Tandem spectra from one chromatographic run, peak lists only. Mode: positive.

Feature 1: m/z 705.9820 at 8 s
(582.020,0.04), (602.029,0.17), (603.038,0.06), (622.025,0.06), (644.008,1.00), (645.021,0.12), (705.982,0.43)

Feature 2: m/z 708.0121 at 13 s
(112.895,0.26), (122.925,0.17), (158.963,0.21), (177.025,0.20), (203.053,0.58), (205.067,0.41), (216.922,0.18), (219.025,0.25), (226.952,0.39), (232.897,0.59), (242.925,0.41), (267.046,0.18), (285.092,0.52), (301.067,0.68), (317.041,0.20), (365.107,1.00), (403.023,0.18), (527.159,0.19)

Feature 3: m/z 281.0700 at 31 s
(96.938,0.04), (98.974,0.12), (110.010,0.04), (114.947,0.04), (119.032,0.05), (132.957,0.07), (136.061,1.00), (137.047,0.03), (140.964,0.05), (142.959,0.03), (146.936,0.04), (150.969,0.03), (152.055,0.04), (158.972,0.04), (158.995,0.04), (168.957,0.05), (174.970,0.06), (186.969,0.11)

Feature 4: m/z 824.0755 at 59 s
(203.053,1.00), (204.056,0.09), (205.068,0.16), (644.009,0.39), (645.017,0.07)

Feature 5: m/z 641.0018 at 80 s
(582.025,0.46), (602.025,1.00), (603.049,0.31), (622.026,0.56)

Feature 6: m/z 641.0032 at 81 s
(582.020,0.19), (602.021,1.00), (622.026,0.19)

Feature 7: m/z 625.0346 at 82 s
(477.990,0.04), (540.006,0.11), (558.019,0.04), (622.029,1.00), (623.032,0.17)

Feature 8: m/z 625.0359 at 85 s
(477.989,0.04), (540.007,0.12), (558.016,0.04), (622.029,1.00), (623.032,0.18)

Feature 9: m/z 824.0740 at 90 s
(201.075,0.04), (203.053,1.00), (204.056,0.13), (205.067,0.08), (644.010,0.50), (645.024,0.05)

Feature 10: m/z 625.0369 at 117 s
(477.990,0.04), (540.006,0.11), (558.016,0.04), (622.029,1.00), (623.032,0.17)

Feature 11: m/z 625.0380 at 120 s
(477.989,0.04), (540.006,0.12), (558.016,0.04), (622.029,1.00), (623.031,0.18)

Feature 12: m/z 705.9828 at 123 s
(582.020,0.04), (602.018,0.13), (644.008,1.00), (645.015,0.18), (685.977,0.06), (705.980,0.38)

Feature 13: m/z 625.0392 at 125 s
(477.989,0.05), (540.006,0.11), (558.016,0.03), (622.029,1.00), (623.031,0.18)

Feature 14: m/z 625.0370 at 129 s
(477.990,0.04), (540.007,0.12), (558.017,0.04), (622.029,1.00), (623.032,0.17)

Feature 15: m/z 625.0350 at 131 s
(477.989,0.04), (540.006,0.11), (558.016,0.04), (622.029,1.00), (623.031,0.18)

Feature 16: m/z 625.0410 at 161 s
(477.989,0.04), (540.006,0.11), (558.017,0.04), (622.029,1.00), (623.032,0.18)

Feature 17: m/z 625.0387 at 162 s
(477.990,0.04), (540.006,0.11), (558.017,0.04), (622.029,1.00), (623.032,0.17)

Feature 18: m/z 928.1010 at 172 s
(185.042,0.12), (307.080,1.00), (308.082,0.13), (309.078,0.03), (644.012,0.04)

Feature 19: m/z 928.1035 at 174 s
(185.042,0.24), (307.079,1.00), (308.082,0.12)

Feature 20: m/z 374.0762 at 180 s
(117.035,0.05), (124.991,0.06), (135.043,0.18), (143.003,0.08), (145.029,0.10), (163.039,1.00), (164.043,0.06), (185.020,0.12), (194.998,0.05), (197.043,0.11), (215.052,0.09), (218.996,0.10), (231.019,0.05), (237.010,0.04), (255.017,0.04), (273.027,0.08), (276.984,0.05), (359.074,0.06)

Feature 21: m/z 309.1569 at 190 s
(129.025,0.15), (138.032,0.07), (146.036,0.11), (151.038,0.29), (173.053,0.25), (181.050,0.72), (182.053,0.12), (188.045,0.11), (225.076,0.72), (226.080,0.12), (231.066,0.30), (232.072,0.07), (242.058,0.10), (260.067,0.25), (275.055,0.07), (275.090,1.00), (276.094,0.10), (280.126,0.07)

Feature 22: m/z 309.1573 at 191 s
(104.107,0.08), (129.025,0.44), (146.037,0.11), (151.039,0.30), (169.048,0.08), (173.051,0.23), (181.050,0.74), (182.052,0.10), (188.046,0.09), (225.076,0.74), (226.083,0.10), (231.066,0.34), (242.058,0.09), (260.066,0.17), (271.096,0.06), (275.092,1.00), (276.093,0.12), (280.122,0.08)

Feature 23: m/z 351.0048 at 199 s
(107.052,0.03), (117.033,0.12), (135.044,0.21), (145.028,0.13), (163.038,1.00), (207.062,0.04), (349.184,0.09)

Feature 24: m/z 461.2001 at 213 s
(329.157,0.04), (391.118,0.12), (461.199,1.00)

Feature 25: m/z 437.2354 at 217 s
(87.043,0.06), (123.044,0.03), (155.070,0.04), (183.065,0.06), (193.085,0.13), (437.236,1.00)

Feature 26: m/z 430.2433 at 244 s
(99.043,0.06), (102.089,0.06), (115.038,0.13), (123.117,0.13), (124.119,0.08), (159.064,0.33), (216.122,1.00), (217.128,0.13), (430.248,0.14)

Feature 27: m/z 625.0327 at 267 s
(477.990,0.04), (540.006,0.11), (558.017,0.03), (622.029,1.00), (623.032,0.18)

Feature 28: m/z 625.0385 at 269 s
(477.989,0.04), (540.006,0.11), (558.016,0.03), (622.029,1.00), (623.031,0.18)

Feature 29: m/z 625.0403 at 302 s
(477.989,0.04), (540.006,0.11), (558.016,0.04), (622.029,1.00), (623.032,0.18)

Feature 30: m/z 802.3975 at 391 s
(122.060,0.08), (140.070,0.08), (152.070,0.14), (188.092,0.11), (220.035,0.11), (294.075,0.10), (337.275,1.00), (338.277,0.18), (350.149,0.06), (478.287,0.07), (538.297,0.20), (556.302,0.77), (557.306,0.28), (558.309,0.06), (568.302,0.06), (586.315,0.11), (587.319,0.05), (604.326,0.10)

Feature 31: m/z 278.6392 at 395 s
(86.097,0.16), (104.107,0.42), (112.991,0.38), (118.921,0.21), (124.999,0.30), (131.001,0.17), (136.931,0.21), (154.942,0.14), (162.947,0.27), (172.950,0.10), (180.957,0.29), (184.073,1.00), (192.957,0.11), (198.966,0.12), (210.967,0.13), (216.977,0.07), (228.976,0.07), (240.101,0.11)

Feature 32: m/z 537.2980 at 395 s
(104.107,0.39), (146.982,0.21), (335.258,0.08), (437.208,0.03), (481.233,1.00), (482.236,0.15)

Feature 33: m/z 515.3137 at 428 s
(86.097,0.08), (104.107,0.37), (121.102,0.03), (146.982,0.32), (184.072,0.32), (265.250,0.04), (313.277,0.27), (314.280,0.04), (337.277,0.04), (415.226,0.06), (459.248,1.00), (460.247,0.17)

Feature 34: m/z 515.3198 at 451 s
(104.107,0.05), (184.074,0.12), (459.248,0.06), (515.318,1.00)

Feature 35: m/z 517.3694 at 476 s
(104.106,0.06), (184.074,0.15), (337.269,0.05), (517.369,1.00)

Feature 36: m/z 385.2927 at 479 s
(324.326,0.23), (385.293,1.00)

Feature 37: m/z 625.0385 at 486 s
(477.989,0.04), (540.006,0.11), (558.017,0.04), (622.029,1.00), (623.032,0.17)

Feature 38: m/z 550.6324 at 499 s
(298.345,0.05), (320.120,0.05), (509.278,0.11), (550.629,1.00)

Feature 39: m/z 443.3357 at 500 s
(109.100,0.05), (441.230,0.08), (443.334,1.00)

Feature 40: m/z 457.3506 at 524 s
(457.274,0.11), (457.351,1.00)

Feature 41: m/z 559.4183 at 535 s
(135.003,0.05), (559.420,1.00)

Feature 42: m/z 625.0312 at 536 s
(477.990,0.04), (540.006,0.11), (558.017,0.04), (622.028,1.00), (623.032,0.18)

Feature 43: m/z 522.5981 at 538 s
(104.107,0.10), (135.006,0.06), (184.073,0.36), (185.076,0.06), (282.284,0.05), (522.596,1.00)

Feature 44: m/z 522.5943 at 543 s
(104.107,0.05), (184.074,0.24), (437.210,0.05), (522.595,1.00)

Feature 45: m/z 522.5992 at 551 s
(123.042,0.05), (184.073,0.17), (200.974,0.03), (237.110,0.03), (242.851,0.04), (270.313,0.05), (298.348,0.05), (520.337,0.04), (522.597,1.00)

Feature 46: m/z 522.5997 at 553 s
(80.947,0.05), (135.004,0.04), (184.073,0.12), (195.100,0.04), (522.599,1.00)

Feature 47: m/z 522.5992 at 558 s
(135.002,0.06), (184.073,0.31), (270.314,0.07), (481.249,0.07), (482.251,0.05), (522.596,1.00)

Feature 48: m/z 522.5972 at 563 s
(104.108,0.07), (184.074,0.22), (252.878,0.04), (298.356,0.06), (519.275,0.03), (522.600,1.00)

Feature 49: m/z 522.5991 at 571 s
(104.107,0.03), (184.073,0.16), (184.890,0.03), (298.346,0.05), (522.599,1.00)

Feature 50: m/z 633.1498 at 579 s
(223.095,0.03), (226.949,0.03), (286.005,0.03), (311.147,0.04), (355.066,0.03), (357.069,0.09), (360.030,0.03), (631.336,0.03), (631.437,0.03), (631.513,0.03), (633.150,1.00)

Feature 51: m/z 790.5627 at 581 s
(184.073,1.00), (185.076,0.08), (249.114,0.04), (352.290,0.04), (603.535,0.30), (604.539,0.08), (605.547,0.18), (606.553,0.11), (788.903,0.05)

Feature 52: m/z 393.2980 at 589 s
(149.023,0.09), (184.072,0.06), (184.889,0.08), (281.172,0.16), (393.298,1.00)

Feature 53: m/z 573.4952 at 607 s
(123.043,0.07), (571.462,0.09), (573.497,1.00)

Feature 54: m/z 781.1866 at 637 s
(167.056,0.02), (184.073,0.06), (197.081,0.02), (223.067,0.03), (286.016,0.02), (299.065,0.03), (300.067,0.02), (301.055,0.02), (355.071,0.06), (356.076,0.06), (357.069,0.06), (358.068,0.02), (359.028,0.02), (371.099,0.03), (373.101,0.03), (751.217,0.02), (779.489,0.02), (781.187,1.00)

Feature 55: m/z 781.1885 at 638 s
(123.045,0.02), (184.077,0.02), (223.064,0.06), (224.067,0.03), (225.041,0.02), (225.061,0.02), (281.052,0.04), (285.013,0.02), (299.064,0.03), (300.062,0.03), (355.070,0.08), (356.074,0.05), (357.072,0.06), (358.074,0.03), (359.029,0.05), (360.017,0.02), (431.086,0.03), (781.188,1.00)

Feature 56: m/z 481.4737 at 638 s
(123.040,0.07), (181.084,0.05), (193.087,0.08), (198.182,0.04), (225.232,0.14), (226.217,0.87), (227.217,0.11), (243.243,0.07), (254.246,0.04), (281.294,0.15), (282.281,1.00), (283.282,0.22), (299.304,0.08), (310.309,0.07), (311.314,0.05), (479.212,0.06), (479.274,0.06), (481.478,0.05)

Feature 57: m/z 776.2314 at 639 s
(149.046,0.11), (184.072,0.15), (223.066,0.30), (281.055,0.12), (285.005,0.16), (299.063,0.36), (300.060,0.12), (341.021,0.08), (355.070,1.00), (356.071,0.30), (357.070,0.34), (359.030,0.36), (360.022,0.12), (371.100,0.24), (372.099,0.11), (374.095,0.10), (429.089,0.22), (430.090,0.15)

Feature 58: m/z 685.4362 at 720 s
(685.435,1.00)

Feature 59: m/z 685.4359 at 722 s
(685.436,1.00)

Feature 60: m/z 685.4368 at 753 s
(123.041,0.05), (181.084,0.04), (193.083,0.05), (197.078,0.04), (209.078,0.09), (211.092,0.03), (226.949,0.04), (237.105,0.04), (255.121,0.04), (269.138,0.03), (295.113,0.04), (295.156,0.05), (311.136,0.04), (329.155,0.04), (381.187,0.06), (385.184,0.03), (683.423,0.05), (685.436,1.00)

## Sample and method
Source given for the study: food metagenome
Mass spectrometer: maXis
Preparation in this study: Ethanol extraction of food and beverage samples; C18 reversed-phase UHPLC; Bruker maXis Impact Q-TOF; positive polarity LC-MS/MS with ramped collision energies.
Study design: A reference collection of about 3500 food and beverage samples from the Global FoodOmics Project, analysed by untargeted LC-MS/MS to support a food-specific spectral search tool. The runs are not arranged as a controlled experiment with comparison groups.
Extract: ethanol
Method: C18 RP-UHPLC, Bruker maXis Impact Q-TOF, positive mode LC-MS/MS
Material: food and beverage
Title: Global Foodomics dataset 3500
Accession: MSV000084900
